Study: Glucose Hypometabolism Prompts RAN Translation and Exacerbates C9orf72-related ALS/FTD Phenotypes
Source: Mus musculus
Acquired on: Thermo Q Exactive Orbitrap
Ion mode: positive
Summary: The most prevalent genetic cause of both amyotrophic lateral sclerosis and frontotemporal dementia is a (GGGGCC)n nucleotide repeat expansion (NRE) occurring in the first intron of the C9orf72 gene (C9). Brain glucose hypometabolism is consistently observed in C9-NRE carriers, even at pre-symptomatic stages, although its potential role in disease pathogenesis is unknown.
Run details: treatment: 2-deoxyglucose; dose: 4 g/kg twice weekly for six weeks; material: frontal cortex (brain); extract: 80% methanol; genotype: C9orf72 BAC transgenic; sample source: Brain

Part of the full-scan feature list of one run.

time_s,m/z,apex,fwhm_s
378,159.020,7.3e4,19
378,178.086,6.8e4,13
378,176.532,4.8e4,8
378,189.101,4.4e4,17
378,149.539,4.0e4,9
378,235.013,3.7e4,14
378,392.096,3.2e4,14
378,186.035,3.1e4,5
378,126.102,3.0e4,21
379,165.102,3.4e5,17
379,130.542,1.6e5,9
379,196.101,1.4e5,18
379,111.536,9.8e4,10
379,159.042,8.2e4,8
379,122.547,6.5e4,13
379,317.016,4.7e4,12
379,146.165,3.0e4,20
380,219.039,2.6e5,14
380,260.066,1.8e5,17
380,202.991,9.8e4,19
380,244.088,6.8e4,15
380,286.150,6.4e4,14
380,277.136,5.8e4,13
380,240.133,5.6e4,10
380,159.007,4.6e4,19
380,250.079,4.0e4,10
380,168.545,3.8e4,6
382,203.062,1.6e5,14
382,240.079,1.1e5,13
382,132.050,7.5e4,10
382,141.552,6.5e4,10
382,181.039,6.2e4,19
382,289.135,3.4e4,14
382,140.045,3.2e4,6
383,139.097,1.8e5,18
383,185.107,8.9e4,21
383,228.097,7.5e4,19
383,120.065,4.1e4,82
383,144.927,3.8e4,14
383,109.076,3.5e4,60
383,224.000,3.4e4,17
383,260.055,3.4e4,19
383,209.077,3.4e4,13
384,182.026,2.6e5,14
384,184.056,1.1e5,21
384,128.953,1.0e5,21
384,225.082,6.9e4,23
386,202.154,3.8e5,11
386,149.107,1.4e5,22
386,262.980,3.7e4,19
386,208.080,3.6e4,10
386,322.909,3.3e4,17
386,241.010,3.0e4,22
388,140.070,5.0e4,18
388,249.071,4.4e4,14
391,146.018,4.1e4,36
391,157.133,3.5e4,56
391,100.039,3.2e4,32
392,120.101,1.8e5,13
392,232.151,1.3e5,9
392,166.077,8.9e4,13
392,332.118,4.9e4,10
392,208.074,3.0e4,14
394,187.095,1.2e5,13
394,212.075,8.3e4,12
394,115.063,6.7e4,13
394,149.059,6.2e4,14
394,190.129,5.9e4,10
394,222.129,4.9e4,24
394,270.147,4.5e4,11
394,369.170,4.4e4,8
394,244.110,4.1e4,16
394,83.063,3.2e4,9
394,158.081,3.1e4,72
395,212.054,4.2e5,10
395,243.169,2.4e5,10
395,210.049,1.6e5,14
395,216.108,1.5e5,11
395,190.085,9.2e4,14
395,197.077,7.8e4,10
395,230.093,7.8e4,28
395,189.123,7.7e4,13
395,185.091,7.3e4,14
395,141.065,6.6e4,87
395,302.123,5.7e4,9
395,192.101,3.7e4,12
396,401.249,2.1e5,10
396,144.080,1.8e5,11
396,103.054,7.1e4,11
396,237.106,6.7e4,10
396,141.102,5.9e4,18
396,131.049,5.3e4,10
396,114.062,3.9e4,13
396,135.080,3.7e4,8
396,190.107,3.7e4,11
396,202.085,3.7e4,17
396,136.088,3.2e4,11
396,245.149,3.0e4,6
396,115.123,3.0e4,24
397,176.106,3.5e5,25
